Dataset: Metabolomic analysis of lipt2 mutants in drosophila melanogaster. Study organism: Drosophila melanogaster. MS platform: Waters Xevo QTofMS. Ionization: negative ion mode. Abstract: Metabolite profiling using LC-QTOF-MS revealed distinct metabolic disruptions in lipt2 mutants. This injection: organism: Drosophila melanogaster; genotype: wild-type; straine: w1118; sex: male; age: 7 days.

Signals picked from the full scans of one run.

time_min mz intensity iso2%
16.46 132.941 3.3e1 -
16.46 200.099 2.4e1 -
16.46 202.089 1.7e1 -
16.46 241.214 1.3e1 -
16.46 202.861 1.2e1 -
16.47 132.944 3.4e1 -
16.47 551.354 2.1e1 -
16.47 865.471 2.0e1 -
16.47 736.452 1.9e1 -
16.47 92.929 1.2e1 -
16.47 683.503 1.2e1 -
16.47 228.871 1.0e1 -
16.47 301.244 8.1e0 -
16.48 181.071 2.1e1 -
16.48 866.458 1.6e1 -
16.48 577.406 1.3e1 -
16.50 94.926 1.3e1 -
16.51 153.872 2.3e1 -
16.51 128.037 1.5e1 -
16.51 842.380 1.2e1 -
16.51 298.065 6.1e0 -
16.52 515.398 2.7e1 -
16.52 296.075 1.6e1 -
16.52 269.248 1.2e1 -
16.52 961.423 1.1e1 -
16.52 367.245 7.1e0 -
16.52 101.057 4.2e0 -
16.53 893.578 2.3e1 -
16.53 798.590 1.8e1 -
16.53 553.361 1.7e1 -
16.53 90.027 1.5e1 -
16.53 597.417 1.0e1 -
16.54 709.471 2.0e1 -
16.54 798.602 1.8e1 -
16.54 756.539 1.6e1 -
16.54 865.449 1.6e1 -
16.54 323.216 1.1e1 -
16.54 841.384 8.6e0 -
16.54 121.036 5.1e0 -
16.55 850.524 3.0e1 -
16.55 849.526 3.0e1 -
16.55 964.646 8.9e0 -
16.55 61.988 8.6e0 -
16.55 105.024 8.1e0 -
16.55 675.422 7.9e0 -
16.57 745.442 3.5e1 -
16.57 115.924 9.1e0 -
16.57 912.683 7.3e0 -
16.58 201.858 2.9e1 -
16.58 157.005 2.0e1 -
16.58 673.408 1.3e1 -
16.58 94.930 9.1e0 -
16.58 171.948 7.1e0 -
16.59 228.874 1.1e1 -
16.59 311.292 1.1e1 -
16.59 399.953 7.1e0 -
16.59 578.415 6.9e0 -
16.60 746.458 2.6e1 -
16.60 563.394 2.4e1 -
16.60 900.575 1.8e1 -
16.60 182.987 7.1e0 -
16.61 609.468 1.4e1 -
16.61 822.637 1.3e1 -
16.61 150.026 8.1e0 -
16.61 147.065 3.7e0 -
16.62 308.232 2.8e1 -
16.62 903.574 1.8e1 -
16.62 987.670 1.5e1 -
16.62 946.624 1.2e1 -
16.62 97.965 3.0e0 -
16.64 161.913 2.7e1 -
16.64 231.869 2.7e1 -
16.64 737.458 1.9e1 -
16.64 902.568 1.5e1 -
16.64 153.867 1.5e1 -
16.64 202.099 1.4e1 -
16.64 391.290 1.3e1 -
16.64 828.574 8.0e0 -
16.65 282.255 2.1e1 -
16.65 269.249 1.6e1 -
16.65 146.974 1.0e1 -
16.66 217.049 3.7e1 -
16.66 754.549 2.1e1 -
16.66 777.483 1.8e1 -
16.66 229.023 1.7e1 -
16.66 132.900 1.3e1 -
16.66 910.699 1.2e1 -
16.66 691.544 1.1e1 -
16.66 947.603 9.3e0 -
16.67 277.214 2.2e1 -
16.67 102.933 2.0e1 -
16.67 703.378 1.6e1 -
16.67 623.482 1.6e1 -
16.67 121.028 8.4e0 -
16.67 257.237 8.1e0 -
16.68 746.444 2.1e1 -
16.68 787.482 1.6e1 -
16.68 925.422 1.2e1 -
16.68 577.422 1.1e1 -
16.68 94.924 8.1e0 -
